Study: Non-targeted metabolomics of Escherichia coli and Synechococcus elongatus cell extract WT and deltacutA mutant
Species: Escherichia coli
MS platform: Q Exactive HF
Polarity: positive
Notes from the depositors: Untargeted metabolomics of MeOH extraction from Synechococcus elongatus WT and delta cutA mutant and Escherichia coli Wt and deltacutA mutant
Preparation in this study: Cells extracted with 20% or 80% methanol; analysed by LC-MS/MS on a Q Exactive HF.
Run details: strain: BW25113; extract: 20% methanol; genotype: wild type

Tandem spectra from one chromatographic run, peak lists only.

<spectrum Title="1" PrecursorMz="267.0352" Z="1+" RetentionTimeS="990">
<mz>73.0473 91.0578 114.0736 211.0268 225.0421 227.0217 229.0013 247.0123 248.9896 251.0043 252.9831 265.0191 267.0349</mz>
<intensity>100 94 5 6 6 10 39 5 4 8 31 20 21</intensity>
</spectrum>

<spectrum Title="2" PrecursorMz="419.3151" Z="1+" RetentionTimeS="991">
<mz>57.0706 71.0861 85.1017 149.0233 167.0347 216.9888 218.0064 256.0897 303.3163</mz>
<intensity>48 100 46 76 5 5 23 5 8</intensity>
</spectrum>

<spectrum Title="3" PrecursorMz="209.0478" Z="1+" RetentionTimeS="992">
<mz>70.9558 91.0583 126.8613 192.9820 203.1199 207.0340 209.0473</mz>
<intensity>24 22 24 27 20 36 100</intensity>
</spectrum>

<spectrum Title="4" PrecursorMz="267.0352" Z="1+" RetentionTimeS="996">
<mz>73.0474 91.0578 114.0736 211.0271 225.0429 227.0219 229.0012 247.0127 248.9900 251.0050 252.9834 265.0194 267.0350</mz>
<intensity>100 91 5 4 6 11 36 5 4 7 26 22 21</intensity>
</spectrum>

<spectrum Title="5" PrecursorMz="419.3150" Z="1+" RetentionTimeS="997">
<mz>57.0705 71.0861 81.0500 85.1017 149.0233 193.9699 218.0139 255.0988 292.7364 319.8970</mz>
<intensity>53 100 5 49 79 5 27 6 6 6</intensity>
</spectrum>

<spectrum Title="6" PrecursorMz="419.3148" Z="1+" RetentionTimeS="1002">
<mz>57.0705 71.0861 85.1016 149.0233</mz>
<intensity>48 100 46 92</intensity>
</spectrum>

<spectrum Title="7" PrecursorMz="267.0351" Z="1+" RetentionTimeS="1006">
<mz>73.0473 91.0577 211.0262 225.0429 227.0215 229.0013 247.0106 248.9895 251.0046 252.9829 265.0190 267.0347</mz>
<intensity>100 88 6 5 10 37 6 4 6 24 21 19</intensity>
</spectrum>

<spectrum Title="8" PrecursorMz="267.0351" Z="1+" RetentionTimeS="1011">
<mz>73.0473 91.0577 114.0733 211.0270 225.0429 227.0222 229.0013 247.0121 248.9870 250.9676 251.0039 252.9830 265.0194 267.0347</mz>
<intensity>100 85 3 6 5 10 35 5 5 3 8 26 21 19</intensity>
</spectrum>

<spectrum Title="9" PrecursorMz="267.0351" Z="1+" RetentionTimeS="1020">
<mz>73.0473 75.0267 91.0577 114.0736 211.0267 225.0416 227.0217 229.0011 240.9466 247.0114 248.9895 251.0046 252.9829 265.0193 267.0349</mz>
<intensity>100 3 91 4 6 6 11 42 5 5 4 7 28 22 21</intensity>
</spectrum>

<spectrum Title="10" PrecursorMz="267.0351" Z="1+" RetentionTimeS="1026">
<mz>73.0473 91.0577 114.0734 211.0273 225.0420 227.0224 229.0012 247.0128 248.9895 250.9686 251.0040 252.9829 265.0193 267.0346</mz>
<intensity>100 90 4 5 6 11 37 5 4 4 8 26 22 20</intensity>
</spectrum>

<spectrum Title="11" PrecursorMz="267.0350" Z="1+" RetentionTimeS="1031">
<mz>73.0473 91.0578 114.0733 211.0268 225.0417 227.0218 229.0012 247.0114 248.9894 250.9675 251.0045 252.9830 265.0194 267.0348</mz>
<intensity>100 87 4 6 6 11 35 4 4 4 9 24 23 22</intensity>
</spectrum>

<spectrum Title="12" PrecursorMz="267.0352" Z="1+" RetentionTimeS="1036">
<mz>61.0111 73.0474 91.0578 114.0734 211.0269 225.0420 227.0222 229.0015 240.9462 247.0120 248.9884 251.0042 252.9832 265.0194 267.0350</mz>
<intensity>3 100 94 5 6 7 11 38 4 6 5 9 28 22 23</intensity>
</spectrum>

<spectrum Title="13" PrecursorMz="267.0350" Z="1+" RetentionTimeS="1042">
<mz>73.0473 91.0577 114.0734 211.0264 225.0414 227.0222 229.0012 247.0112 248.9883 250.9695 251.0043 252.9831 265.0194 267.0348</mz>
<intensity>100 91 4 6 6 11 36 6 5 3 7 27 20 20</intensity>
</spectrum>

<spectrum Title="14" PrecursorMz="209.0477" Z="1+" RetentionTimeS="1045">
<mz>57.0705 73.0474 105.9472 111.0660 125.0819 165.8241 167.0921 192.9794 193.0183 207.0323 209.0473</mz>
<intensity>19 23 14 28 69 16 17 20 15 24 100</intensity>
</spectrum>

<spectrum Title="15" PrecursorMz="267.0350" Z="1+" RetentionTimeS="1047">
<mz>73.0473 91.0577 114.0735 211.0267 225.0423 227.0219 229.0010 247.0124 248.9881 251.0038 252.9828 265.0194 267.0346</mz>
<intensity>100 86 4 6 6 12 38 6 4 8 26 22 22</intensity>
</spectrum>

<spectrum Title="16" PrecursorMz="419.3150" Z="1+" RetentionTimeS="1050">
<mz>57.0705 60.9991 71.0861 85.1017 107.8453 149.0233 222.0117</mz>
<intensity>48 3 100 47 3 78 8</intensity>
</spectrum>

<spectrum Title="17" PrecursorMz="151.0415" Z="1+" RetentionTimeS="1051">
<mz>67.0546 73.0471 75.0441 75.0919 95.0856 109.0645 109.1014 128.9789 151.0416</mz>
<intensity>45 45 59 34 64 45 38 41 100</intensity>
</spectrum>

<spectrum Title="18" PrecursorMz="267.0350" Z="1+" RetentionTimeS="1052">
<mz>73.0473 91.0577 114.0735 211.0265 225.0420 227.0221 229.0011 247.0125 248.9883 251.0039 252.9828 265.0193 267.0346</mz>
<intensity>100 87 4 7 6 12 37 5 4 8 27 23 23</intensity>
</spectrum>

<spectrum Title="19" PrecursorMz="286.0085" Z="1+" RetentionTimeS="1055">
<mz>53.0000 85.0190 191.9660 224.2778 269.9739 270.9746 271.9765 286.0096</mz>
<intensity>11 11 11 15 52 19 100 58</intensity>
</spectrum>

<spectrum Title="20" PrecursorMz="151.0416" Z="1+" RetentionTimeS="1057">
<mz>67.0548 73.0474 77.0386 81.0703 91.0574 95.0332 95.0855 105.0698 109.0650 123.0800 151.0416</mz>
<intensity>62 97 47 66 100 54 100 54 55 59 98</intensity>
</spectrum>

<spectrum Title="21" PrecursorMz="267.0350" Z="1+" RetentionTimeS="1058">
<mz>73.0473 91.0577 114.0738 211.0266 217.8942 225.0417 227.0219 229.0012 240.9458 247.0126 248.9885 251.0042 252.9827 265.0192 267.0348</mz>
<intensity>100 87 4 7 4 6 12 37 3 6 5 6 22 22 20</intensity>
</spectrum>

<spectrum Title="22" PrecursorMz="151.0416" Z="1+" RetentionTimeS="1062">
<mz>57.0336 73.0473 75.0438 91.0574 95.0852 109.0649 109.1011 151.0413</mz>
<intensity>34 38 48 39 90 61 47 100</intensity>
</spectrum>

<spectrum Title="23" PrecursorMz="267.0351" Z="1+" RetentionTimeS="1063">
<mz>73.0473 91.0577 114.0736 210.9912 211.0266 217.8940 225.0419 227.0219 229.0013 247.0124 248.9873 251.0046 252.9830 265.0191 267.0347</mz>
<intensity>100 96 4 3 7 5 6 10 36 5 5 8 27 22 20</intensity>
</spectrum>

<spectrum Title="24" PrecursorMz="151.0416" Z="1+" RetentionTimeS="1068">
<mz>73.0474 93.0544 95.0857 100.9354 109.1016 136.9553 151.0416</mz>
<intensity>63 51 70 44 36 32 100</intensity>
</spectrum>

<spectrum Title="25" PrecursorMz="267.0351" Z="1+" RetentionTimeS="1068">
<mz>73.0473 91.0577 114.0734 211.0271 217.8807 225.0420 227.0222 229.0013 240.9456 247.0118 248.9889 251.0043 252.9830 265.0193 267.0349</mz>
<intensity>100 93 5 6 3 6 13 37 4 5 5 8 28 23 23</intensity>
</spectrum>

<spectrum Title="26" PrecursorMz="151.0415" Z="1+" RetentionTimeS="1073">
<mz>73.0473 75.0441 81.0699 93.0543 95.0856 100.9356 105.0700 109.1014 123.0804 151.0415</mz>
<intensity>43 43 41 49 74 86 49 48 81 100</intensity>
</spectrum>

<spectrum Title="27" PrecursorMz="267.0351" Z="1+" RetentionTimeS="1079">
<mz>73.0473 91.0577 114.0735 211.0262 225.0419 227.0218 229.0014 240.9462 247.0131 248.9877 251.0039 252.9829 265.0193 267.0347</mz>
<intensity>100 84 4 6 6 10 36 3 4 5 9 27 23 19</intensity>
</spectrum>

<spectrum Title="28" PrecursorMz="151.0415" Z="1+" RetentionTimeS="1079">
<mz>73.0473 75.0443 79.0548 81.0703 93.0544 95.0345 95.0858 100.9356 105.0706 109.0650 109.1016 123.0810 151.0419</mz>
<intensity>32 43 29 34 28 21 29 33 22 27 24 20 100</intensity>
</spectrum>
